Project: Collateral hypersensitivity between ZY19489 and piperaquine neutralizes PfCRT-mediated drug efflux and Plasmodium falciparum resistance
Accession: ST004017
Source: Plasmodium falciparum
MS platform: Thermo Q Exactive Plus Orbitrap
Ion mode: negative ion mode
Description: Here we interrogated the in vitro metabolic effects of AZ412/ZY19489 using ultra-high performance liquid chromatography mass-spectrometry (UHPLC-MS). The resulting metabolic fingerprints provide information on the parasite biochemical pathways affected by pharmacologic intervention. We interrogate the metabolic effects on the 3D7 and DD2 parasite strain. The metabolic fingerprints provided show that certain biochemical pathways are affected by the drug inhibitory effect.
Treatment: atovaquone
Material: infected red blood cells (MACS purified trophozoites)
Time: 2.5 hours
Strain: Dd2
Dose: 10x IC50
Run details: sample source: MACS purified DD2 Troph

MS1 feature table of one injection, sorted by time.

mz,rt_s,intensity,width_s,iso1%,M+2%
418.292,1183,1.5e5,6,-,-
331.180,1183,1.1e5,8,-,-
293.140,1183,9.7e4,5,-,-
375.229,1183,9.3e4,29,-,-
258.171,1183,8.1e4,5,-,-
391.274,1184,7.2e5,6,22,30
286.203,1184,4.0e5,6,-,-
316.229,1184,2.3e5,6,-,-
661.554,1184,1.5e5,6,39,-
592.434,1184,1.2e5,4,-,-
388.233,1184,1.1e5,7,-,-
644.466,1184,1.1e5,3,-,-
414.287,1184,8.8e4,10,-,-
385.179,1185,2.9e5,5,-,-
514.285,1185,1.2e5,4,-,-
919.232,1185,8.5e4,4,-,-
481.292,1185,8.4e4,11,-,-
387.251,1185,8.1e4,7,-,-
370.216,1185,3.3e5,5,35,-
373.235,1185,2.5e5,7,-,-
369.313,1185,1.8e5,9,-,-
385.227,1185,1.4e5,9,-,-
337.208,1185,1.0e5,12,-,-
747.566,1185,7.6e4,2,-,-
335.211,1186,3.3e5,15,-,-
350.253,1186,1.2e5,8,-,-
357.229,1186,1.2e5,11,-,-
367.225,1186,8.9e4,8,-,-
386.211,1186,8.2e4,7,-,-
364.250,1186,5.9e5,9,21,-
371.256,1186,4.0e5,19,19,-
392.209,1186,3.9e5,5,21,-
256.229,1186,3.9e5,5,16,-
396.240,1186,2.7e5,26,-,-
322.239,1186,2.7e5,16,-,-
440.264,1186,2.3e5,6,-,-
413.266,1186,1.7e5,19,-,-
292.205,1186,1.6e5,5,-,-
494.397,1186,1.5e5,6,-,-
325.203,1186,1.2e5,13,-,-
439.267,1186,1.0e5,4,-,-
306.172,1186,8.0e4,11,-,-
439.346,1186,7.4e4,2,-,-
495.308,1186,7.2e4,12,-,-
336.219,1187,3.6e5,31,20,-
305.209,1187,3.1e5,5,-,-
296.223,1187,2.3e5,7,-,-
318.229,1187,2.0e5,7,-,-
393.349,1187,1.9e5,6,-,-
435.270,1187,1.3e5,5,-,-
952.261,1187,1.1e5,7,-,-
415.355,1187,1.0e5,7,-,-
293.224,1187,9.7e4,6,-,-
416.302,1187,9.5e4,3,-,-
281.187,1187,8.8e4,12,-,-
434.274,1187,8.7e4,3,-,-
333.227,1187,7.4e4,6,-,-
406.279,1187,7.2e4,7,-,-
408.324,1187,1.2e5,6,-,-
523.339,1187,8.8e4,5,-,-
650.992,1188,1.7e5,5,-,-
478.318,1188,1.5e5,7,-,-
443.350,1188,7.0e4,6,-,-
285.126,1189,5.1e5,5,16,-
418.261,1189,3.9e5,5,24,-
358.239,1189,2.4e5,5,-,-
323.271,1189,2.1e5,6,-,-
951.258,1189,1.9e5,7,-,-
316.169,1189,1.7e5,6,-,-
431.313,1189,1.4e5,19,-,-
340.228,1189,1.4e5,4,-,-
293.196,1189,1.2e5,6,-,-
394.216,1189,1.2e5,4,-,-
428.266,1189,1.2e5,11,-,-
294.219,1189,1.1e5,5,-,-
649.996,1189,1.0e5,2,-,-
343.213,1189,9.3e4,3,-,-
328.169,1189,9.2e4,2,-,-
420.296,1189,7.9e4,4,-,-
426.298,1189,7.7e4,5,-,-
404.263,1189,7.6e4,12,-,-
424.291,1189,7.4e4,8,-,-
275.187,1189,7.2e5,5,15,-
464.302,1189,5.7e5,5,29,-
386.255,1189,2.1e5,22,-,-
283.111,1189,2.0e5,4,-,-
425.266,1189,1.8e5,27,-,-
307.203,1189,1.8e5,6,-,-
265.145,1189,1.5e5,5,-,-
376.214,1189,1.4e5,67,-,-
526.496,1189,1.2e5,5,-,-
317.245,1189,1.0e5,3,-,-
403.307,1189,9.9e4,25,-,-
361.227,1189,8.4e4,5,-,-
455.386,1189,8.2e4,16,-,-
429.334,1189,8.0e4,13,-,-
405.240,1189,7.8e4,14,-,-
392.293,1189,7.7e4,7,-,-
507.344,1189,7.0e4,5,-,-
251.153,1190,7.1e5,5,13,-
330.185,1190,5.0e5,5,19,33
384.240,1190,3.6e5,7,20,-
467.266,1190,3.2e5,5,22,-
362.282,1190,3.1e5,5,26,-
365.197,1190,2.5e5,5,-,-
389.245,1190,1.5e5,10,-,-
407.269,1190,9.4e4,12,-,-
452.266,1190,9.1e4,15,-,-
521.360,1190,8.1e4,3,-,-
459.203,1190,3.6e5,5,-,-
431.221,1190,2.3e5,5,-,-
449.174,1190,2.1e5,5,-,-
390.230,1190,2.0e5,25,-,-
509.360,1190,1.3e5,8,-,-
362.245,1190,1.1e5,6,-,-
352.269,1190,9.9e4,11,-,-
394.271,1190,9.8e4,12,-,-
376.233,1190,7.9e4,5,-,-
318.185,1191,6.6e5,6,21,32
326.295,1191,1.1e5,3,-,-
307.155,1191,9.7e4,3,-,-
276.197,1191,9.4e4,7,-,-
440.339,1191,8.7e4,2,-,-
571.329,1191,8.1e4,2,-,-
284.223,1191,5.6e5,7,19,-
621.522,1191,5.5e5,5,43,-
607.507,1191,1.8e5,6,-,-
398.275,1191,9.2e4,14,-,-
398.266,1191,7.2e4,5,-,-
330.229,1192,6.9e5,18,18,-
722.559,1192,1.8e5,3,49,-
597.522,1192,1.6e5,5,-,-
373.227,1192,1.1e5,5,-,-
304.169,1192,9.4e4,3,-,-
680.596,1192,9.2e4,2,-,-
596.538,1192,9.2e4,2,-,-
528.475,1192,8.5e4,15,-,-
650.476,1192,7.7e4,5,-,-
497.324,1192,7.2e4,7,-,-
408.310,1193,6.2e5,5,21,-
431.335,1193,5.9e5,5,17,46
457.402,1193,5.0e5,6,28,-
653.621,1193,4.6e5,4,42,-
262.145,1193,4.1e5,5,20,-
290.177,1193,3.9e5,13,-,-
595.506,1193,2.6e5,3,-,-
684.616,1193,2.6e5,5,40,-
422.295,1193,1.9e5,5,-,-
611.539,1193,1.8e5,4,-,-
636.533,1193,1.7e5,3,-,-
255.197,1193,1.5e5,9,-,-
281.176,1193,1.5e5,6,-,-
649.554,1193,1.4e5,4,-,-
692.560,1193,1.3e5,3,-,-
392.317,1193,1.3e5,11,-,-
459.327,1193,1.1e5,2,-,-
675.603,1193,1.1e5,3,-,-
433.357,1193,1.1e5,5,-,-
460.324,1193,1.1e5,3,-,-
309.255,1193,1.0e5,5,-,-
366.249,1193,1.0e5,29,-,-
446.347,1193,9.9e4,2,-,-
510.228,1193,9.6e4,2,-,-
443.386,1193,9.1e4,3,-,-
356.318,1193,9.1e4,4,-,-
448.271,1193,8.8e4,15,-,-
647.538,1193,8.7e4,2,-,-
626.549,1193,8.0e4,2,-,-
386.328,1193,7.9e4,3,-,-
350.174,1193,7.9e4,5,-,-
440.322,1193,7.5e4,7,-,-
324.183,1193,7.0e4,4,-,-
277.145,1193,6.5e5,5,19,-
427.318,1193,3.8e5,6,33,-
515.368,1193,2.5e5,9,-,-
430.293,1193,1.4e5,5,-,-
627.533,1193,1.1e5,3,-,-
419.256,1193,1.1e5,53,-,-
640.528,1193,8.3e4,3,-,-
661.554,1193,7.7e4,3,-,-
403.274,1194,4.5e5,5,16,28
372.276,1194,3.2e5,5,-,-
351.224,1194,1.8e5,5,-,-
542.367,1194,1.4e5,4,-,-
311.187,1194,1.4e5,4,-,-
329.209,1194,1.4e5,5,-,-
514.372,1194,1.2e5,8,-,-
463.282,1194,1.1e5,53,-,-
463.338,1194,1.1e5,3,-,-
283.203,1194,1.1e5,14,-,-
640.564,1194,1.0e5,2,-,-
431.256,1194,9.7e4,28,-,-
376.246,1194,9.5e4,2,-,-
664.492,1194,9.4e4,4,-,-
349.227,1194,5.7e5,5,-,-
439.355,1194,5.5e5,11,28,-
373.271,1194,4.8e5,7,19,-
265.181,1194,4.3e5,5,18,-
487.301,1194,3.9e5,5,23,-
543.363,1194,3.0e5,5,-,-
346.203,1194,2.8e5,7,-,-
328.250,1194,2.8e5,6,-,-
662.585,1194,2.2e5,5,44,-
419.329,1194,1.4e5,22,-,-
277.192,1194,8.1e4,25,-,-
478.300,1194,7.7e4,3,-,-
421.272,1195,5.2e5,6,22,-
486.305,1195,2.2e5,5,-,-
413.275,1195,8.9e4,9,-,-
389.319,1195,8.4e4,3,-,-
311.206,1195,7.5e4,7,-,-
314.234,1195,4.7e5,6,16,-
263.213,1195,3.8e5,5,-,-
422.340,1195,2.1e5,5,-,-
342.265,1195,1.5e5,6,-,-
258.208,1195,1.1e5,11,-,-
579.473,1195,1.0e5,3,-,-
523.339,1195,7.1e4,3,-,-
313.250,1196,6.9e5,6,18,-
557.491,1196,3.5e5,5,35,-
525.391,1196,3.0e5,5,27,-
544.434,1196,2.2e5,4,-,-
499.376,1196,1.9e5,5,-,-
531.402,1196,1.6e5,5,-,-
375.251,1196,9.3e4,3,-,-
402.264,1196,9.1e4,6,-,-
251.166,1196,9.1e4,7,-,-
495.381,1196,7.5e4,6,-,-
424.355,1196,7.2e4,5,-,-
566.455,1197,7.0e5,3,37,-
485.397,1197,4.4e5,3,-,-
553.423,1197,1.6e5,4,-,-
540.402,1197,1.4e5,4,-,-
542.418,1197,1.3e5,3,-,-
494.397,1197,1.3e5,6,-,-
554.418,1197,1.1e5,3,-,-
540.439,1197,1.0e5,5,-,-
481.365,1197,1.0e5,2,-,-
471.362,1197,1.0e5,5,-,-
499.412,1197,9.6e4,6,-,-
600.460,1197,9.3e4,4,-,-
510.392,1197,8.5e4,5,-,-
443.350,1197,8.1e4,23,-,-
403.282,1197,7.4e4,2,-,-
484.376,1197,7.4e4,7,-,-
509.396,1197,7.0e4,8,-,-
312.180,1197,6.7e5,6,16,-
512.407,1197,6.5e5,3,26,-
513.392,1197,6.5e5,6,29,-
503.407,1197,5.3e5,4,29,-
588.485,1197,5.0e5,5,35,-
483.342,1197,4.8e5,3,24,-
410.256,1197,3.9e5,38,22,-
511.376,1197,3.8e5,4,30,-
350.217,1197,3.5e5,5,-,-
390.266,1197,3.2e5,10,23,-
514.423,1197,2.9e5,3,29,-
334.209,1197,2.7e5,5,-,-
317.201,1197,2.7e5,5,-,-
291.198,1197,2.5e5,5,-,-
596.465,1197,2.3e5,4,-,-
581.418,1197,2.1e5,5,-,-
326.165,1197,2.0e5,5,-,-
501.392,1197,1.9e5,5,-,-
250.182,1197,1.9e5,6,-,-
426.323,1197,1.8e5,5,-,-
349.221,1197,1.8e5,6,-,-
584.465,1197,1.8e5,5,-,-
459.345,1197,1.5e5,5,-,-
386.211,1197,1.5e5,6,-,-
583.434,1197,1.5e5,5,-,-
389.303,1197,1.5e5,5,-,-
582.450,1197,1.4e5,6,-,-
529.386,1197,1.4e5,5,-,-
364.194,1197,1.3e5,4,-,-
363.197,1197,1.1e5,3,-,-
556.434,1197,1.1e5,4,-,-
624.460,1197,9.9e4,3,-,-
598.444,1197,9.5e4,4,-,-
579.402,1197,9.4e4,3,-,-
319.198,1197,9.4e4,3,-,-
580.434,1197,9.4e4,3,-,-
404.266,1197,9.3e4,2,-,-
316.229,1197,9.1e4,8,-,-
530.418,1197,8.6e4,3,-,-
319.216,1197,7.9e4,3,-,-
528.402,1197,7.5e4,3,-,-
866.476,1197,7.4e4,3,-,-
527.371,1197,7.3e4,2,-,-
644.382,1198,4.6e5,5,39,-
401.258,1198,4.3e5,6,-,-
365.282,1198,3.1e5,7,-,-
471.381,1198,3.0e5,8,23,-
515.407,1198,1.8e5,7,-,-
403.255,1198,1.2e5,5,-,-
428.277,1198,1.2e5,7,-,-
381.125,1198,1.2e5,5,-,-
539.407,1198,1.0e5,6,-,-
480.381,1198,8.7e4,2,-,-
551.407,1198,8.0e4,3,-,-
568.471,1198,7.8e4,3,-,-
407.204,1198,7.1e4,3,-,-
568.433,1198,1.0e5,4,-,-
510.428,1198,8.0e4,2,-,-
586.481,1199,1.2e5,5,-,-
321.255,1199,1.1e5,23,-,-
307.156,1199,9.0e4,5,-,-
400.319,1199,8.1e4,3,-,-
385.179,1199,8.0e4,4,-,-
279.244,1199,5.7e5,5,21,-
487.412,1199,5.5e5,3,25,-
324.255,1199,2.8e5,6,-,-
919.232,1199,2.3e5,6,56,-
253.218,1199,2.2e5,14,-,-
483.381,1199,1.8e5,7,-,-
459.112,1199,1.7e5,5,50,-
475.225,1199,9.2e4,3,-,-
394.308,1199,9.0e4,4,-,-
385.234,1199,8.8e4,5,-,-
339.302,1199,8.8e4,36,-,-
445.272,1199,7.8e4,31,-,-
423.251,1199,7.7e4,14,-,-
524.416,1199,7.4e4,8,-,-
454.301,1199,7.1e4,3,-,-
320.182,1199,7.0e4,6,-,-
565.423,1200,5.5e5,7,37,-
451.355,1200,1.8e5,7,-,-
567.439,1200,1.8e5,6,-,-
426.251,1200,1.7e5,7,-,-
368.292,1200,1.0e5,5,-,-
455.423,1200,7.8e4,11,-,-
350.175,1200,7.0e4,3,-,-
263.166,1201,6.3e5,5,16,-
292.205,1201,2.4e5,5,-,-
302.234,1201,2.1e5,6,-,-
428.314,1201,2.1e5,6,-,-
616.363,1201,2.0e5,5,37,-
341.281,1201,8.3e4,3,-,-
285.208,1201,7.7e4,2,-,-
368.245,1202,7.1e5,21,25,-
370.216,1202,6.2e5,5,24,32
285.219,1202,4.3e5,5,15,-
345.240,1202,3.8e5,5,-,-
369.313,1202,2.3e5,7,-,-
523.412,1202,2.2e5,11,-,-
388.233,1202,1.8e5,5,-,-
309.255,1202,1.4e5,6,-,-
428.266,1202,9.8e4,41,-,-
455.277,1202,9.3e4,7,-,-
431.313,1202,8.7e4,9,-,-
387.237,1202,8.6e4,4,-,-
617.455,1202,7.9e4,3,-,-
661.554,1202,7.5e4,2,-,-
415.355,1202,7.1e4,5,-,-
294.203,1202,7.0e4,3,-,-
421.156,1202,3.8e5,4,-,-
308.224,1202,3.7e5,13,22,-
431.185,1202,3.2e5,5,-,-
475.355,1202,1.6e5,6,-,-
271.192,1202,1.5e5,4,-,-
423.153,1202,1.4e5,4,-,-
668.394,1202,9.0e4,2,-,-
712.493,1202,7.4e4,5,-,-
441.261,1202,7.1e4,29,-,-
283.192,1203,1.0e5,13,-,-
288.197,1203,8.3e4,3,-,-
402.286,1203,7.9e4,9,-,-
489.298,1203,7.1e4,43,-,-
308.200,1203,5.7e5,5,17,33
414.229,1203,1.2e5,4,-,-
411.360,1203,8.7e4,13,-,-
707.252,1203,8.2e4,4,-,-
413.232,1203,7.3e4,3,-,-
782.711,1203,7.2e4,4,-,-
347.256,1203,7.1e4,2,-,-
392.277,1203,6.9e4,4,-,-
479.386,1204,4.7e5,6,26,-
350.234,1204,4.7e5,43,-,-
397.272,1204,4.5e5,15,-,-
313.222,1204,3.1e5,10,-,-
318.208,1204,2.6e5,13,-,-
700.989,1204,2.1e5,5,-,-
365.318,1204,1.8e5,6,-,-
374.229,1204,1.4e5,7,-,-
336.196,1204,1.2e5,6,-,-
496.413,1204,9.4e4,17,-,-
699.993,1204,8.7e4,3,-,-
337.258,1204,7.1e4,6,-,-
433.321,1204,7.0e4,2,-,-
320.224,1205,7.2e5,9,26,38
357.196,1205,2.7e5,5,-,-
333.248,1205,1.3e5,5,-,-
386.235,1205,8.5e4,4,-,-
392.245,1205,5.6e5,13,25,-
372.232,1205,4.4e5,7,-,-
379.261,1205,2.8e5,34,27,-
439.282,1205,1.9e5,39,-,-
359.193,1205,9.5e4,3,-,-
384.215,1205,8.4e4,2,-,-
387.243,1206,4.4e5,7,19,-
